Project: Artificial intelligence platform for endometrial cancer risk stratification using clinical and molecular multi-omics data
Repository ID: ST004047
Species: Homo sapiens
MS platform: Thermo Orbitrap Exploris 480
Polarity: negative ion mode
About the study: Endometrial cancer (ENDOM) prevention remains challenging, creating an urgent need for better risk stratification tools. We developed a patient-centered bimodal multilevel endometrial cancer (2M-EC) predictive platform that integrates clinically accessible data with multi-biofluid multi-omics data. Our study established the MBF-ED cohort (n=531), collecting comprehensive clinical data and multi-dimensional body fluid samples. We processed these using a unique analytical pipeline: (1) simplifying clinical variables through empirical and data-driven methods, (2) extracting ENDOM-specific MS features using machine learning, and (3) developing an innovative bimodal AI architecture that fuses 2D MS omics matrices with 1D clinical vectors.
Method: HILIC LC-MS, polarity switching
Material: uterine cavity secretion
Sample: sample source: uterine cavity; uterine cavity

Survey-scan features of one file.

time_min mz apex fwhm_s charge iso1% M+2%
3.47 166.994 7.5e5 36 - - -
3.47 485.281 7.2e5 4 - - -
3.47 635.316 7.0e5 5 - - -
3.47 204.034 6.7e5 7 - - -
3.47 158.061 5.1e5 26 - - -
3.47 146.025 5.0e5 30 - - -
3.47 202.029 4.5e5 18 - - -
3.48 333.113 2.9e6 6 1 16 -
3.48 266.090 2.4e6 27 - - -
3.48 354.203 1.9e6 7 1 22 -
3.48 172.098 1.7e6 7 - - -
3.48 854.497 1.6e6 5 1 59 -
3.48 86.025 1.4e6 8 - - -
3.48 761.580 1.0e6 5 1 57 -
3.48 158.028 7.1e5 6 - - -
3.48 259.040 5.4e5 16 - - -
3.48 590.258 5.0e5 4 - - -
3.48 703.396 4.1e5 4 - - -
3.48 709.505 3.9e5 3 - - -
3.49 759.565 2.2e6 5 1 35 -
3.49 659.513 1.1e6 5 1 42 -
3.49 600.390 8.3e5 7 - - -
3.49 588.261 6.9e5 8 - - -
3.49 180.028 5.4e5 26 - - -
3.49 733.549 5.0e5 5 - - -
3.49 112.004 4.1e5 22 - - -
3.49 1027.634 4.1e5 3 - - -
3.50 450.299 1.8e6 5 - - -
3.50 130.015 8.4e5 5 - - -
3.50 214.109 6.0e5 18 - - -
3.50 328.224 5.9e5 7 - - -
3.50 604.234 4.8e5 7 - - -
3.50 903.585 3.6e5 4 1 91 -
3.50 98.021 3.6e5 5 - - -
3.51 552.309 1.8e6 4 - - -
3.51 534.356 1.1e6 3 - - -
3.51 626.346 1.1e6 4 - - -
3.51 460.283 9.3e5 4 - - -
3.51 518.361 8.0e5 5 - - -
3.51 197.808 5.6e5 5 - - -
3.51 554.243 5.0e5 9 - - -
3.51 606.232 4.0e5 5 - - -
3.51 377.041 3.9e5 9 - - -
3.51 197.057 3.6e5 14 - - -
3.52 492.346 1.6e6 8 1 43 -
3.52 457.249 1.2e6 5 - - -
3.52 538.269 1.1e6 7 - - -
3.52 830.497 1.0e6 5 1 49 -
3.52 164.072 9.0e5 8 - - -
3.52 223.076 8.8e5 8 - - -
3.52 657.498 7.6e5 4 - - -
3.52 370.159 6.1e5 9 - - -
3.52 346.235 5.4e5 7 - - -
3.52 293.066 4.8e5 5 - - -
3.52 869.554 4.2e5 5 - - -
3.52 516.346 4.0e5 4 - - -
3.52 305.249 3.8e5 3 - - -
3.53 832.512 2.3e6 5 - - -
3.53 909.549 2.2e6 5 1 53 -
3.53 490.330 2.0e6 6 1 39 -
3.53 109.041 1.6e6 25 - - -
3.53 231.992 1.4e6 5 - - -
3.53 747.496 1.3e6 5 1 44 -
3.53 286.050 1.3e6 34 - - -
3.53 911.563 1.1e6 6 1 54 -
3.53 532.339 1.1e6 5 - - -
3.53 98.396 1.0e6 6 - - -
3.53 381.251 8.7e5 3 - - -
3.53 585.353 7.5e5 14 - - -
3.53 354.240 7.2e5 5 - - -
3.53 932.619 7.1e5 4 - - -
3.53 199.170 6.4e5 11 - - -
3.53 261.074 5.4e5 7 - - -
3.53 98.507 5.4e5 5 - - -
3.53 907.533 5.0e5 5 - - -
3.53 558.237 4.4e5 7 - - -
3.53 151.113 4.2e5 8 - - -
3.53 92.726 4.0e5 4 - - -
3.53 523.304 3.9e5 3 - - -
3.53 463.205 3.9e5 3 - - -
3.54 881.518 3.6e6 6 1 49 -
3.54 258.055 2.9e6 21 - - -
3.54 808.512 2.5e6 5 1 54 -
3.54 723.496 1.1e6 5 - - -
3.54 514.307 8.7e5 5 - - -
3.54 1053.662 8.0e5 7 - - -
3.54 142.051 6.1e5 7 - - -
3.54 437.268 6.0e5 3 - - -
3.54 215.033 5.6e5 9 - - -
3.54 90.060 4.5e5 4 - - -
3.54 185.057 4.3e5 8 - - -
3.54 106.041 4.2e5 25 - - -
3.54 445.213 3.7e5 5 - - -
3.54 115.076 3.6e5 11 - - -
3.56 101.024 4.6e6 6 - - -
3.56 538.352 1.9e6 5 1 34 -
3.56 806.497 1.3e6 6 1 55 -
3.56 296.100 5.1e5 7 - - -
3.56 401.187 4.4e5 3 - - -
3.56 871.533 4.2e5 4 - - -
3.56 95.281 4.2e5 5 - - -
3.56 413.277 4.1e5 9 - - -
3.56 987.677 3.9e5 6 - - -
3.57 887.557 4.8e6 6 1 26 -
3.57 488.315 1.7e6 5 1 36 -
3.57 522.274 1.0e6 3 - - -
3.57 486.299 5.7e5 4 - - -
3.57 727.415 5.6e5 5 - - -
3.57 985.662 5.3e5 7 - - -
3.58 240.096 2.6e6 11 1 11 -
3.58 115.040 2.3e6 7 - - -
3.58 429.218 1.1e6 6 - - -
3.58 782.498 6.4e5 6 - - -
3.58 983.646 6.0e5 4 - - -
3.58 263.067 4.7e5 5 - - -
3.58 192.050 4.5e5 4 - - -
3.59 224.086 1.8e6 9 1 16 -
3.59 156.030 1.5e6 7 - - -
3.59 786.529 1.3e6 6 - - -
3.59 180.078 1.2e6 38 - - -
3.59 146.028 1.1e6 7 - - -
3.59 113.024 1.0e6 31 - - -
3.59 788.543 8.3e5 7 - - -
3.59 182.046 7.5e5 7 - - -
3.59 72.009 7.3e5 34 - - -
3.59 283.191 6.2e5 8 - - -
3.59 784.512 5.0e5 6 - - -
3.59 630.377 4.8e5 4 - - -
3.59 594.361 4.7e5 4 - - -
3.59 168.042 4.7e5 5 - - -
3.59 520.257 4.1e5 3 - - -
3.59 328.097 4.1e5 9 - - -
3.60 99.028 2.9e6 32 - - -
3.60 450.299 2.8e6 6 1 29 -
3.60 525.282 2.1e6 8 - - -
3.60 552.308 1.9e6 5 1 49 -
3.60 608.393 1.2e6 5 1 32 -
3.60 957.631 8.4e5 7 1 60 -
3.60 677.378 6.8e5 5 - - -
3.60 602.301 5.2e5 3 - - -
3.60 734.425 4.8e5 7 - - -
3.60 364.074 4.8e5 17 - - -
3.60 189.077 3.7e5 5 - - -
3.61 931.615 1.7e6 7 1 53 -
3.61 534.357 1.1e6 7 1 44 -
3.61 453.322 7.2e5 10 - - -
3.62 101.024 5.5e6 5 - - -
3.62 128.035 2.7e6 7 - - -
3.62 303.233 2.4e6 11 1 22 -
3.62 460.283 1.8e6 5 1 25 -
3.62 285.207 1.4e6 10 - - -
3.62 578.303 1.3e6 5 1 45 -
3.62 369.276 1.3e6 5 - - -
3.62 861.548 1.3e6 6 1 40 -
3.62 121.030 1.2e6 19 - - -
3.62 188.056 1.1e6 5 - - -
3.62 312.823 9.4e5 45 - - -
3.62 787.532 6.3e5 7 - - -
3.62 123.033 6.2e5 6 - - -
3.62 705.410 5.9e5 4 - - -
3.62 82.030 4.9e5 14 - - -
3.62 1054.667 4.8e5 13 - - -
3.62 166.051 4.8e5 7 - - -
3.62 219.039 4.5e5 20 - - -
3.62 365.123 4.0e5 12 - - -
3.62 180.067 3.6e5 6 - - -
3.63 626.346 2.2e6 5 1 32 26
3.63 959.646 2.0e6 9 1 48 -
3.63 243.018 2.0e6 7 - - -
3.63 532.340 1.6e6 5 - - -
3.63 621.388 1.3e6 5 - - -
3.63 269.151 1.2e6 5 - - -
3.63 390.006 9.1e5 5 - - -
3.63 437.269 6.3e5 5 - - -
3.63 474.076 5.8e5 13 - - -
3.63 624.388 5.6e5 3 - - -
3.63 305.249 5.5e5 6 - - -
3.63 225.071 5.4e5 30 - - -
3.63 216.051 4.8e5 8 - - -
3.63 404.150 4.7e5 5 - - -
3.63 789.548 4.5e5 8 - - -
3.63 463.283 3.8e5 4 - - -
3.63 255.225 3.7e5 5 - - -
3.64 604.362 2.3e6 5 1 40 -
3.64 154.051 1.9e6 15 - - -
3.64 229.156 1.8e6 7 - - -
3.64 699.384 1.7e6 5 1 43 -
3.64 245.086 1.4e6 16 1 19 -
3.64 606.378 1.2e6 5 1 49 -
3.64 171.139 8.5e5 5 - - -
3.64 401.186 8.4e5 5 - - -
3.64 184.062 7.8e5 16 - - -
3.64 497.276 7.3e5 9 - - -
3.64 619.372 6.8e5 5 - - -
3.64 1023.640 5.9e5 7 - - -
3.64 112.040 5.5e5 43 - - -
3.64 233.103 5.2e5 7 - - -
3.64 131.035 4.7e5 18 - - -
3.64 386.077 4.1e5 19 - - -
3.64 140.072 3.9e5 13 - - -
